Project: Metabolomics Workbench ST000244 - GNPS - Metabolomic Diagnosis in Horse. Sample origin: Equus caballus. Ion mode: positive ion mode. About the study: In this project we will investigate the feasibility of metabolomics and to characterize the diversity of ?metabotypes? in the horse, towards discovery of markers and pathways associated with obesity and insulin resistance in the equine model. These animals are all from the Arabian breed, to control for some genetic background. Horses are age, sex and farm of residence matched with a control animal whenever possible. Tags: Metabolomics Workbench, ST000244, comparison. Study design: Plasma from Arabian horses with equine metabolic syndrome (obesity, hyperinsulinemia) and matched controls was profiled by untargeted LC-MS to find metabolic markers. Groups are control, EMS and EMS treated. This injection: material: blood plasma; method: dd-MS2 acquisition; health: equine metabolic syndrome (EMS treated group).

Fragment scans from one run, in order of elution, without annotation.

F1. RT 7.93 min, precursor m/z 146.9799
64.9281	15
84.0452	3
95.0501	3
97.0082	6
105.0340	17
122.0196	8
123.0232	3
123.9647	71
124.0153	100
130.0500	2
142.0260	20
146.9807	2

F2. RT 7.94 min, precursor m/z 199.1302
55.9353	16
105.0341	34
114.9720	17
125.9616	8
128.9511	48
135.9455	16
138.0664	49
146.9616	53
153.9563	24
154.0010	16
158.9619	10
172.0113	13
176.9724	7
199.1311	100

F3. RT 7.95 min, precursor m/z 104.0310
53.0395	7
77.0393	8
95.0497	100

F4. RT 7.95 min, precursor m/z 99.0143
56.9657	63
57.0456	100
58.0296	3
79.0186	4
87.0047	22
88.0238	16
90.9489	3
91.9143	3
96.0100	5

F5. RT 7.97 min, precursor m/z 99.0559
56.9657	75
57.0456	100
87.0049	27
88.0239	32
99.0560	93

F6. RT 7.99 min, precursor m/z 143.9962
56.9654	23
62.9296	2
70.0129	9
79.0182	83
81.0145	3
84.9599	19
88.0234	100
90.0198	2
97.0076	5
97.0285	8
102.9702	5
120.0234	2
121.9659	13
122.0189	47

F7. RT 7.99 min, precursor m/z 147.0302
64.9277	8
83.0132	2
92.0182	2
97.0077	7
122.0189	9
123.0224	2
123.9641	33
124.0146	100
142.0250	28
147.0302	5

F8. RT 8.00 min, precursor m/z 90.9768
50.4703	3
50.9028	3
56.9654	100
58.5052	5
60.1376	3
60.6644	3
65.7134	3
67.5104	42
76.5155	36
80.6148	3
85.5206	8
88.0233	7

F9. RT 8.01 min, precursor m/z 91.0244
56.9654	100
58.5051	5
67.5102	36
76.5155	38
79.4616	4
79.6231	4
88.0232	8

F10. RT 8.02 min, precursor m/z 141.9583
56.9656	19
70.0131	7
79.0184	79
88.0236	100
97.0288	9
120.0238	4

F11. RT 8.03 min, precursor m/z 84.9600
56.0503	100
56.9655	88
68.0250	12
84.9602	20

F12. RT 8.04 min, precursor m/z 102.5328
56.9656	100
61.0403	6
79.0185	23
88.0236	36
97.0290	4

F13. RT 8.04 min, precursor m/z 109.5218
72.9376	4
77.9992	4
86.0069	5
87.0045	100
90.9483	2
96.0097	31

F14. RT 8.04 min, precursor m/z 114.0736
62.0243	4
69.0705	3
71.0297	100
72.9378	7
73.0473	3
80.0349	47
90.9481	5
91.0578	14
100.0246	3

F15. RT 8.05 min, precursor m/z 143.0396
56.9657	22
70.0133	9
79.0186	95
84.9604	10
88.0238	100
97.0290	8
102.9708	3
120.0239	3

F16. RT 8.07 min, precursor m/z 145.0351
62.9300	5
81.0151	6
84.9604	13
90.0203	9
97.0083	10
102.9709	4
121.9666	24
122.0196	100
145.0355	3

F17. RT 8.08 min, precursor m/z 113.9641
58.0297	3
62.0246	3
69.0708	35
71.0299	100
72.0452	5
72.9380	8
80.0352	49
89.0405	3
90.9484	5
91.0580	7
100.0248	3

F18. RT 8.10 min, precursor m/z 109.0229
72.9379	3
77.9993	4
86.0071	8
87.0048	100
95.0125	3
96.0100	31

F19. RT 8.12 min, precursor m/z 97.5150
55.0420	4
56.0504	53
56.9657	100
69.8809	4
72.9377	5
87.0048	47
96.0099	16

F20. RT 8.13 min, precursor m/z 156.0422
56.9657	41
72.9379	82
74.9384	5
90.9483	54
97.9918	8
108.9588	17
113.9641	95
114.9664	5
115.9645	16
116.0023	5
131.9745	100
132.9758	7
133.9749	11
156.0421	23

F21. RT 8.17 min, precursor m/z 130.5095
77.9994	5
86.0072	3
87.0048	100
88.0049	10
88.0238	4
96.0100	21
97.0102	16
113.9642	14

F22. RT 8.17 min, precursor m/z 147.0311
64.9282	8
97.0082	8
102.0920	2
122.0198	6
123.0234	3
123.9649	32
124.0154	100
142.0259	28
147.0316	5

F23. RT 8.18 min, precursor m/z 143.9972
56.9657	23
62.9300	3
70.0134	8
79.0187	87
81.0150	2
84.9605	14
88.0239	100
90.0202	3
97.0082	4
97.0291	8
102.9709	4
121.9667	10
122.0197	38

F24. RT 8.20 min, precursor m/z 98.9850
56.9658	31
57.0457	42
87.0046	6
88.0237	3
98.9849	100

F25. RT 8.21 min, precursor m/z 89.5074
56.9658	100
72.0816	18
79.0186	5
87.0050	2

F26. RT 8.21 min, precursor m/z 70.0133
57.1340	100

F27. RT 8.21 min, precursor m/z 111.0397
56.9657	16
72.9378	3
77.0136	4
79.0186	4
86.0188	3
87.0048	100
88.0049	8
88.0238	12
89.0024	2
96.0100	34
97.0101	4

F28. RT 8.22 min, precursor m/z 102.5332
56.9658	100
60.0452	4
61.0405	6
70.0132	2
79.0187	23
88.0239	37
97.0292	6

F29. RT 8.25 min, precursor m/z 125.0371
56.9657	42
60.9586	63
72.0097	6
81.0151	77
84.0453	3
84.0817	2
84.9604	56
90.0203	100
91.0152	6
99.0254	12
102.0213	21
102.9710	18
111.0264	3
120.9812	5

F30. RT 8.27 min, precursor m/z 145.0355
56.9658	7
62.9300	8
81.0150	4
84.9604	9
88.0400	7
90.0203	11
91.0549	5
97.0082	7
121.9666	35
122.0197	100

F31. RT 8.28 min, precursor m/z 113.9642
62.0246	3
69.0708	7
71.0300	100
72.9380	7
73.0657	4
80.0352	58
89.0405	2
90.9485	4
91.0582	6
100.0252	3

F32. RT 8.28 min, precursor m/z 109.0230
72.9379	4
77.9993	3
86.0072	8
87.0048	100
90.9481	2
95.0123	3
96.0100	31

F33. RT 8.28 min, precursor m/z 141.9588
56.9657	18
70.0133	7
79.0187	79
88.0239	100
97.0291	10
120.0241	2

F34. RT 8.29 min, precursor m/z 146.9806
56.9657	2
64.9282	7
69.0707	4
91.0549	4
92.0188	4
97.0083	6
122.0196	8
123.9648	36
124.0154	100
142.0258	20

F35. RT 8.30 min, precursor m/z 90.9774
56.9657	100
66.0403	5
88.0238	6

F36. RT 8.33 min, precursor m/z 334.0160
56.9656	4
132.0444	7
178.0179	6
180.0320	6
188.0705	11
196.0280	17
198.0438	13
206.0122	15
224.0226	100
225.0265	6
242.0332	42
269.9737	5
287.9844	54
305.9950	39

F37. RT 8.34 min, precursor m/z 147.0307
64.9280	7
92.0184	3
97.0082	7
122.0191	9
123.0227	3
123.9644	41
124.0149	100
142.0253	24
147.0304	5

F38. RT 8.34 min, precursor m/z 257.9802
55.0226	3
62.9825	100
125.9357	70
128.1577	4
140.0683	8
155.0337	8
166.0240	28
184.0351	7
194.0185	94
197.9582	5

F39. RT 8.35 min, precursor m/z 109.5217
67.0550	2
72.9377	4
77.9991	3
86.0068	4
87.0045	100
96.0097	31

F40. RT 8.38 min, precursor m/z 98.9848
56.9657	27
57.0456	67
62.0054	3
87.0045	7
98.9846	100

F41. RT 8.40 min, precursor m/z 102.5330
56.9656	100
61.0404	10
79.0185	22
88.0238	41
97.0288	10

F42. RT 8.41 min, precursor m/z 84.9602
56.0504	100
56.9656	51
64.0285	10
68.0251	15

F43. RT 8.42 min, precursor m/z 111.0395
56.9655	9
72.9379	3
79.0188	3
87.0047	100
88.0049	6
88.0238	11
96.0097	21
97.0101	9

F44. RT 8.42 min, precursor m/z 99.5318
56.9656	39
57.0456	100
87.0045	7
88.0240	10

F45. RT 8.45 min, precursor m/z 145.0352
62.9299	7
81.0150	6
84.9603	12
88.0399	2
90.0202	12
97.0081	9
102.9707	2
109.1016	4
121.9665	31
122.0195	100
145.0352	3

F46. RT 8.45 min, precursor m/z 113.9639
62.0245	4
71.0298	100
72.9378	5
80.0350	45
90.9482	3
100.0247	3

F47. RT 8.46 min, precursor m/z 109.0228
72.9378	3
86.0070	8
87.0046	100
95.0124	3
96.0098	27

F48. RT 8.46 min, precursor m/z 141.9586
56.9656	19
70.0131	7
79.0185	80
88.0237	100
97.0289	9

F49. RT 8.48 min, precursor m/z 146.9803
64.9280	10
83.0133	3
92.0185	3
97.0081	7
106.0656	9
122.0195	8
123.0229	3
123.9646	46
124.0151	100
142.0255	25
146.9809	2

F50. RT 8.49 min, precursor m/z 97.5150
56.0504	74
56.9656	100
57.0455	5
87.0048	22
96.0101	5

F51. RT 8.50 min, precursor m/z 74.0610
56.0505	48
57.0345	4
58.0036	1
58.0296	2
59.5915	1
74.0610	100

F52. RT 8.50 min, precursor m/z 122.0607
56.9658	55
70.0134	6
79.0187	74
88.0239	100
97.0292	8

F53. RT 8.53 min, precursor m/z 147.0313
64.9282	9
84.0452	3
97.0083	6
122.0200	6
123.9649	35
124.0154	100
142.0258	26
147.0311	5

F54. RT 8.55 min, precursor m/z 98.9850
56.9658	17
57.0457	51
80.0894	2
98.9849	100

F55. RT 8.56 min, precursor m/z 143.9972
56.9658	24
62.9301	3
70.0135	7
79.0187	88
81.0151	2
84.9606	8
85.0656	2
88.0240	100
90.0203	3
97.0082	3
97.0292	10
121.9667	14
122.0198	29

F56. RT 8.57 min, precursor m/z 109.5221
72.9380	4
77.9993	4
86.0072	4
87.0049	100
96.0101	31

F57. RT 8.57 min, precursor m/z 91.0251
56.9658	100
72.0817	5
88.0240	8

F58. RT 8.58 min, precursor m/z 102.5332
56.9658	100
60.0453	2
61.0405	8
77.0178	2
79.0187	25
88.0239	36
97.0292	6

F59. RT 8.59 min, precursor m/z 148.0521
64.9283	9
97.0084	8
122.0200	3
123.9649	40
124.0154	100
125.0193	3
125.9618	7
142.0259	30

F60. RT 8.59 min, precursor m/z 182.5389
56.9433	4
72.9379	14
90.9484	11
97.9694	5
108.9590	3
113.9643	100
115.9799	3
131.9747	86
141.9591	16
148.9775	2
154.9904	4
159.9696	28

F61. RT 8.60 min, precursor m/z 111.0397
56.9658	11
72.9382	7
77.0135	2
77.9995	4
79.0188	4
86.0190	3
87.0049	100
88.0049	3
88.0238	3
96.0101	37
97.0104	7

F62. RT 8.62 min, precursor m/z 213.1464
84.9604	7
88.9533	19
90.9040	7
94.0659	100
95.0692	14
119.0610	87
120.0644	8
125.9651	5
131.9302	19
149.9409	66
167.9519	8
195.0924	36
196.0950	6
213.1469	96

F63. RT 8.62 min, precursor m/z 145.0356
60.9586	3
62.9300	8
81.0152	7
84.9606	10
89.0218	2
90.0204	14
97.0084	10
99.0256	3
102.9711	3
121.9668	37
122.0198	100
145.0358	3

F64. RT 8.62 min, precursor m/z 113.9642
62.0248	3
71.0300	100
72.9381	4
80.0353	48
90.9485	3
100.0252	3

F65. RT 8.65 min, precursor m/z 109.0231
72.9379	3
77.9991	3
86.0072	8
87.0049	100
95.0124	2
96.0101	32

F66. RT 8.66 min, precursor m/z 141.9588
56.9658	19
70.0134	7
79.0188	82
88.0240	100
97.0292	9

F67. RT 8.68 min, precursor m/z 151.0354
87.0048	100
88.0049	35
88.0239	17
96.0102	23
97.0103	56
97.0290	14
100.0250	17
105.0042	13
111.0212	77
113.9642	17
122.0194	13
128.0197	27
131.9743	17
146.0301	21

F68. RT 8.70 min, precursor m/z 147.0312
56.9657	10
59.0499	4
64.9281	10
72.0815	4
97.0084	6
120.0812	5
122.0195	6
123.0229	3
123.9647	55
124.0152	100
133.0173	4
142.0257	25
144.0331	4
147.0312	6

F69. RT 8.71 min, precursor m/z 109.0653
72.9379	4
77.9994	3
79.0550	2
81.0706	3
86.0071	7
87.0047	100
90.9484	2
95.0125	2
96.0099	31

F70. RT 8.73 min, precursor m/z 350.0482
181.0172	18
199.0280	64
200.0316	3
201.0437	3
217.0386	18
226.9677	3
244.9787	9
262.9898	80
263.9929	5
281.0004	100
282.0036	5
286.0058	4
299.0111	8
304.0164	4

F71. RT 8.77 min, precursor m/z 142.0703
56.9657	21
70.0133	8
79.0186	88
88.0238	100
97.0290	9

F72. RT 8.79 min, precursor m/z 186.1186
56.9658	3
63.0793	2
84.9604	100
88.0221	4
102.9706	25
117.9800	8
119.9754	9
120.9812	12
125.9865	4
143.9973	3
186.1196	3

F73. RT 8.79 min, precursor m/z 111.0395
56.9657	10
72.9378	4
77.0135	2
79.0185	2
87.0047	100
88.0048	3
88.0238	3
90.9488	2
96.0100	31
97.0101	4

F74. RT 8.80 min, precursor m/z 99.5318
56.9658	10
57.0457	100
70.8887	5
87.0051	8

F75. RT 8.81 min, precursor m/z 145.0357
60.9585	3
62.9299	10
81.0150	8
84.9604	9
90.0202	17
97.0082	9
99.0252	3
102.9706	2
121.9665	45
122.0195	100
145.0357	4

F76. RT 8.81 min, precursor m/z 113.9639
62.0247	3
71.0299	100
72.9378	4
80.0351	45
89.0402	3
90.9484	2
100.0248	3

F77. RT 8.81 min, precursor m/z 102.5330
56.9656	100
60.0453	3
61.0406	10
79.0186	22
88.0238	45
97.0291	7

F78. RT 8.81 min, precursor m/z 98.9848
56.9655	19
57.0455	59
98.9847	100

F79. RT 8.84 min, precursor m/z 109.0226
72.9380	4
77.9994	4
86.0072	9
87.0048	100
95.0124	3
96.0101	32

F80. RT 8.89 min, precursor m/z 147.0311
64.9284	10
92.0193	5
97.0084	5
105.9547	3
122.0203	7
123.9652	51
124.0158	100
142.0263	25
147.0318	6

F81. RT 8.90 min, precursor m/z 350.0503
163.0074	2
181.0182	12
199.0287	58
200.0333	2
201.0449	2
217.0390	17
244.9803	9
262.9910	72
281.0018	100
282.0049	3
286.0064	4
299.0135	4
304.0198	3

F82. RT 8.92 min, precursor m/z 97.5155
56.0506	97
56.9659	100
57.0459	8
87.0053	8

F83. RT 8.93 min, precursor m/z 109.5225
72.9382	5
77.9997	4
86.0075	5
87.0051	100
96.0103	31

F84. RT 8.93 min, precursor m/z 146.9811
64.9284	12
92.0191	3
97.0087	6
122.0200	8
123.9653	49
124.0158	100
142.0263	27
146.9816	4

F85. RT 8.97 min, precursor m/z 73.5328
56.0506	100
57.0347	9

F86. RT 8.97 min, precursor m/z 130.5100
77.9997	5
86.0075	3
87.0051	100
88.0052	11
88.0241	4
96.0104	19
97.0105	15
113.9646	14
115.9649	2

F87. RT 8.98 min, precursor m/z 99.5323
56.9659	9
57.0459	100
58.0301	4
82.9263	4
87.0052	5

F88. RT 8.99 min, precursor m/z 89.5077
56.9660	100
70.0663	3
72.0455	12
72.0819	62

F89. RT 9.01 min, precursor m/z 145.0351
60.9584	4
62.9298	10
80.0165	2
81.0149	12
84.9603	9
89.0218	3
90.0201	20
97.0080	9
99.0252	2
102.9706	2
121.9663	51
122.0194	100
145.0352	4

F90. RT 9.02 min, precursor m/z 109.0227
72.9375	3
77.9990	3
86.0068	8
87.0045	100
90.9480	2
95.0122	4
96.0097	29

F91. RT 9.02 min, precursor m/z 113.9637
62.0243	4
71.0297	100
72.9378	4
80.0349	46
90.9481	2
100.0246	3
